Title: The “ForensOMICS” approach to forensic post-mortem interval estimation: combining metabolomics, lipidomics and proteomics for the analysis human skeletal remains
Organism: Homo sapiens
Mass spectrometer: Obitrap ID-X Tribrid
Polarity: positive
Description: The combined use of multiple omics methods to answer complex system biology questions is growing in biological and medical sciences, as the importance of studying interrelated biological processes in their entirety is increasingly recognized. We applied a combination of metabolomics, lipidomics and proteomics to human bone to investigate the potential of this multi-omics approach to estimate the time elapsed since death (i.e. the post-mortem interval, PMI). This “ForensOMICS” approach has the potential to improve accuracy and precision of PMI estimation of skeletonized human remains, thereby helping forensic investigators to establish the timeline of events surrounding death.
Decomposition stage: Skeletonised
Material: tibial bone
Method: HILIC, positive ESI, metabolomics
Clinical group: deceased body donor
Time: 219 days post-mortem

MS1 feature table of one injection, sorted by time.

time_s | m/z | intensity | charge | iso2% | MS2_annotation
204 | 593.440 | 9.8e5 | 2 | - |
204 | 667.477 | 5.5e5 | 1 | - |
204 | 579.424 | 5.3e5 | - | - |
204 | 791.557 | 5.0e5 | 1 | - |
204 | 535.398 | 4.3e5 | - | - |
204 | 601.939 | 4.0e5 | - | - |
204 | 733.516 | 3.9e5 | 2 | - |
204 | 527.903 | 3.4e5 | - | - |
204 | 755.528 | 3.4e5 | - | - |
206 | 725.518 | 9.6e5 | - | - |
206 | 645.464 | 6.7e5 | 2 | - |
206 | 667.978 | 4.7e5 | - | - |
206 | 777.541 | 2.9e5 | 2 | - |
206 | 904.690 | 2.6e5 | - | - |
206 | 535.900 | 2.5e5 | - | - |
208 | 126.054 | 5.2e5 | - | - | C6H8NO2+
208 | 682.495 | 3.6e5 | - | - |
208 | 118.122 | 3.6e5 | - | - |
209 | 283.212 | 4.2e6 | 1 | 1 |
209 | 139.050 | 3.0e5 | - | - | Urocanic acid, C6H6N2O2 [M+H]+
209 | 230.174 | 3.0e5 | 1 | - | C12H24NO3+
209 | 177.076 | 2.7e5 | - | - | C8H9N4O+
211 | 494.810 | 2.5e5 | - | - |
213 | 130.158 | 9.9e5 | - | - |
213 | 111.091 | 3.7e5 | 1 | - |
215 | 173.460 | 4.5e5 | - | - |
221 | 122.071 | 4.6e5 | 1 | - | C6H8N3+
223 | 211.143 | 1.0e6 | 1 | - | C11H19N2O2+
223 | 123.091 | 3.5e5 | 1 | - | C7H11N2+
229 | 125.107 | 2.6e5 | - | - | C7H13N2+
232 | 204.159 | 3.5e5 | 1 | - | C10H22NO3+
233 | 113.107 | 7.4e5 | 1 | - | C6H13N2+
237 | 269.196 | 1.1e6 | 1 | - |
239 | 121.039 | 3.9e5 | - | - |
240 | 102.102 | 2.7e5 | - | - |
242 | 102.102 | 9.4e5 | 1 | - |
244 | 126.054 | 4.9e5 | - | - | C6H8NO2+
244 | 144.982 | 3.6e5 | - | - |
245 | 203.138 | 3.5e5 | - | - | C9H19N2O3+
247 | 160.107 | 1.8e6 | 1 | - | C6H14N3O2+
253 | 124.086 | 3.8e5 | - | - | C6H10N3+
254 | 197.128 | 3.8e5 | 1 | - | C10H17N2O2+
255 | 130.158 | 1.8e6 | - | - |
257 | 167.117 | 2.5e5 | - | - | C9H15N2O+
260 | 236.100 | 2.4e5 | - | - | C9H15N3NaO3+
272 | 255.181 | 2.9e5 | 1 | - | C12H23N4O2+
281 | 173.460 | 3.0e5 | - | - |
281 | 344.227 | 3.6e5 | - | - |
286 | 149.070 | 2.1e6 | 1 | - | C8H9N2O+
286 | 112.086 | 7.2e5 | - | - |
286 | 144.982 | 3.4e5 | - | - |
288 | 205.096 | 4.0e5 | 1 | - | C11H13N2O2+
290 | 136.061 | 2.5e5 | - | - | C5H6N5+
292 | 128.081 | 3.1e5 | - | - |
294 | 126.054 | 5.5e5 | - | - | C6H8NO2+
295 | 158.153 | 4.6e5 | 1 | - |
297 | 184.063 | 3.3e6 | 1 | 4 | C5H14NO4S+
298 | 206.045 | 5.2e5 | 1 | - |
307 | 137.045 | 3.6e5 | - | - |
312 | 174.123 | 2.6e5 | - | - | C7H16N3O2+
315 | 151.144 | 4.0e5 | 1 | - | C6H19N2O2+
316 | 160.133 | 1.4e6 | 1 | - | C8H18NO2+
316 | 114.066 | 3.5e5 | - | - | C4H8N3O+
316 | 241.165 | 3.3e5 | 1 | - |
322 | 149.070 | 8.9e5 | 1 | - | C8H9N2O+
322 | 756.030 | 2.7e5 | - | - |
329 | 104.107 | 5.0e6 | 1 | - |
329 | 105.110 | 2.8e5 | - | - |
329 | 268.103 | 1.7e6 | 1 | - |
338 | 194.117 | 2.8e5 | - | - |
343 | 125.070 | 2.5e5 | - | - | C6H9N2O+
351 | 659.981 | 7.9e5 | - | - |
351 | 726.020 | 7.0e5 | - | - |
351 | 769.544 | 6.7e5 | - | - |
351 | 689.489 | 5.4e5 | - | - |
351 | 813.570 | 4.5e5 | 2 | - |
351 | 202.179 | 4.2e5 | 1 | - | 4-Hydroxy-1-(2-hydroxyethyl)-2,2,6,6-tetramethylpiperidine, C11H23NO2 [M+H]+
351 | 792.059 | 3.9e5 | - | - |
351 | 623.952 | 3.8e5 | - | - |
351 | 326.377 | 2.8e5 | - | - |
351 | 835.583 | 2.6e5 | - | - |
354 | 126.054 | 4.6e5 | - | - | C6H8NO2+
369 | 151.086 | 1.6e6 | 1 | - | C8H11N2O+
369 | 130.097 | 1.2e6 | - | - |
369 | 126.054 | 4.6e5 | - | - | C6H8NO2+
377 | 432.279 | 7.1e5 | 1 | - |
377 | 388.254 | 6.6e5 | - | - |
377 | 476.305 | 6.5e5 | - | - |
377 | 709.443 | 3.3e5 | - | - |
377 | 155.053 | 2.7e5 | - | - |
386 | 130.158 | 1.8e6 | - | - |
386 | 520.331 | 4.8e5 | - | - |
386 | 564.357 | 3.9e5 | 1 | - |
386 | 643.404 | 3.8e5 | 2 | - |
386 | 621.391 | 3.7e5 | 2 | - |
386 | 731.456 | 3.5e5 | 1 | - |
386 | 753.971 | 3.0e5 | 1 | - |
386 | 599.378 | 2.9e5 | 2 | - |
386 | 581.700 | 2.7e5 | - | - |
386 | 611.051 | 2.5e5 | 1 | - |
